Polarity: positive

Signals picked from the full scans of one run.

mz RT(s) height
102.026 725 1.0e1
128.950 726 3.2e1
158.960 726 5.2e1
115.958 726 1.9e1
269.197 726 1.3e1
379.298 727 2.5e1
128.947 727 2.1e1
113.012 727 2.0e1
283.219 727 1.4e1
141.956 727 5.0e1
241.883 727 2.2e1
112.514 728 2.5e1
101.067 728 1.5e1
115.964 728 2.6e1
459.317 728 2.1e1
145.957 728 1.7e1
522.335 729 5.3e1
113.965 729 3.9e1
379.307 729 3.4e1
154.990 729 1.0e1
503.355 730 1.0e1
484.367 730 2.6e1
498.379 730 1.9e1
423.323 730 1.5e1
507.258 731 1.0e1
454.284 732 2.5e1
223.986 732 1.3e1
440.343 732 2.5e1
113.015 732 2.0e1
100.010 732 1.3e1
165.982 733 1.7e1
416.295 733 1.5e1
143.954 733 4.6e1
110.013 733 3.0e1
380.323 734 2.3e1
533.358 734 2.0e1
314.236 734 1.2e1
335.265 734 6.3e1
140.949 734 2.0e1
379.298 735 3.1e1
